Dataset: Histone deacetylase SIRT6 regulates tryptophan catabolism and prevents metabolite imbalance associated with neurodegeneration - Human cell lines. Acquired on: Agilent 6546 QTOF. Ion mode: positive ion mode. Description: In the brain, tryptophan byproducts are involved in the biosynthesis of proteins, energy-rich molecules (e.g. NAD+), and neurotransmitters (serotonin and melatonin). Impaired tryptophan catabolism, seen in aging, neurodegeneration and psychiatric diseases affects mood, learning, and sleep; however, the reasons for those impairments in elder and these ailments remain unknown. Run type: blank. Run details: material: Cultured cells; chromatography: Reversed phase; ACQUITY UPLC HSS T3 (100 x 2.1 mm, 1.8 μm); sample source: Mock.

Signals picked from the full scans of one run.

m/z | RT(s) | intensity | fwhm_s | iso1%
476.307 | 457 | 7.4e6 | 5 | 22
481.262 | 457 | 4.1e6 | 5 | 23
459.279 | 457 | 1.4e6 | 5 | 24
497.235 | 457 | 2.8e5 | 5 | 23
279.218 | 459 | 1.0e6 | 5 | 17
560.326 | 460 | 1.5e5 | 6 | 30
203.139 | 462 | 1.5e5 | 5 | 13
565.282 | 462 | 1.4e5 | 6 | 27
358.243 | 462 | 1.2e5 | 5 | 19
310.259 | 463 | 1.5e5 | 5 | 21
520.333 | 464 | 5.5e6 | 5 | 24
525.288 | 464 | 3.2e6 | 5 | 25
503.306 | 464 | 1.1e6 | 5 | 26
541.261 | 464 | 2.1e5 | 5 | 27
334.222 | 465 | 1.1e5 | 6 | 20
264.195 | 468 | 4.1e5 | 5 | 19
604.352 | 468 | 1.8e5 | 5 | 33
609.308 | 468 | 1.5e5 | 5 | 31
425.733 | 469 | 8.4e4 | 9 | 45
564.359 | 470 | 3.8e6 | 5 | 27
569.314 | 470 | 2.3e6 | 5 | 28
547.331 | 470 | 7.8e5 | 5 | 27
296.151 | 470 | 1.6e5 | 5 | 33
585.287 | 470 | 1.4e5 | 5 | 29
274.169 | 470 | 9.3e4 | 5 | 35
173.164 | 470 | 8.3e4 | 5 | -
285.160 | 470 | 8.2e4 | 5 | 33
402.269 | 472 | 2.0e5 | 5 | 20
407.224 | 472 | 7.7e4 | 5 | -
648.379 | 474 | 1.7e5 | 6 | 35
447.747 | 474 | 1.3e5 | 10 | 44
653.334 | 474 | 1.1e5 | 6 | 36
450.224 | 474 | 9.6e4 | 10 | 45
199.094 | 474 | 9.1e4 | 10 | 10
445.269 | 474 | 8.8e4 | 10 | 43
335.684 | 474 | 8.2e4 | 5 | 35
120.055 | 474 | 8.2e4 | 5 | -
608.384 | 475 | 2.0e6 | 6 | 30
613.340 | 475 | 9.8e5 | 6 | 29
315.687 | 475 | 4.0e5 | 6 | 33
591.357 | 475 | 3.6e5 | 6 | 29
318.164 | 475 | 2.9e5 | 6 | 32
307.173 | 475 | 2.2e5 | 6 | 31
296.182 | 475 | 2.0e5 | 6 | 34
304.696 | 475 | 1.5e5 | 6 | 34
313.209 | 475 | 9.9e4 | 5 | 37
469.760 | 478 | 1.8e5 | 10 | 44
188.128 | 478 | 1.2e5 | 6 | -
467.282 | 478 | 1.1e5 | 10 | 47
472.237 | 478 | 1.1e5 | 10 | 48
210.110 | 478 | 9.1e4 | 6 | -
357.697 | 479 | 1.4e5 | 5 | 41
692.405 | 479 | 1.3e5 | 5 | 36
355.219 | 479 | 8.9e4 | 5 | 34
697.360 | 479 | 7.7e4 | 5 | 36
446.295 | 480 | 3.1e5 | 5 | 22
451.251 | 480 | 1.1e5 | 5 | 21
652.411 | 482 | 7.3e5 | 5 | 33
337.700 | 482 | 5.5e5 | 5 | 31
335.222 | 482 | 3.3e5 | 6 | 37
657.366 | 482 | 3.2e5 | 5 | 30
326.709 | 482 | 2.0e5 | 5 | 40
491.773 | 482 | 2.0e5 | 10 | 50
340.177 | 482 | 1.9e5 | 6 | 39
318.195 | 482 | 1.7e5 | 5 | 36
329.186 | 482 | 1.6e5 | 5 | 39
489.295 | 482 | 1.3e5 | 10 | 52
494.250 | 482 | 1.3e5 | 9 | 49
635.383 | 482 | 1.3e5 | 5 | 35
513.786 | 484 | 2.1e5 | 10 | 53
379.710 | 484 | 1.5e5 | 5 | 40
511.308 | 484 | 1.4e5 | 10 | 52
516.264 | 484 | 1.3e5 | 9 | 50
377.232 | 484 | 1.2e5 | 5 | 37
736.431 | 484 | 7.7e4 | 6 | 38
359.713 | 485 | 3.8e5 | 6 | 38
357.235 | 485 | 3.1e5 | 6 | 40
696.436 | 485 | 3.0e5 | 5 | 34
348.722 | 485 | 1.6e5 | 6 | 44
340.208 | 485 | 1.3e5 | 6 | 39
362.190 | 485 | 1.3e5 | 6 | 38
351.200 | 485 | 1.2e5 | 5 | 33
701.391 | 485 | 1.2e5 | 5 | 37
490.321 | 487 | 4.0e5 | 6 | 25
495.277 | 487 | 1.5e5 | 5 | 24
473.294 | 487 | 8.4e4 | 5 | -
535.799 | 488 | 2.0e5 | 10 | 57
401.723 | 488 | 1.5e5 | 5 | 36
533.321 | 488 | 1.4e5 | 10 | 52
538.277 | 488 | 1.2e5 | 10 | 56
399.246 | 488 | 1.1e5 | 5 | 43
381.726 | 490 | 2.3e5 | 5 | -
557.812 | 490 | 1.9e5 | 9 | 55
379.248 | 490 | 1.9e5 | 5 | 42
555.334 | 490 | 1.4e5 | 9 | 53
560.290 | 490 | 1.0e5 | 9 | 54
370.735 | 490 | 9.5e4 | 5 | 47
740.462 | 490 | 9.3e4 | 5 | 34
324.275 | 490 | 9.2e4 | 6 | -
362.222 | 490 | 7.9e4 | 5 | 37
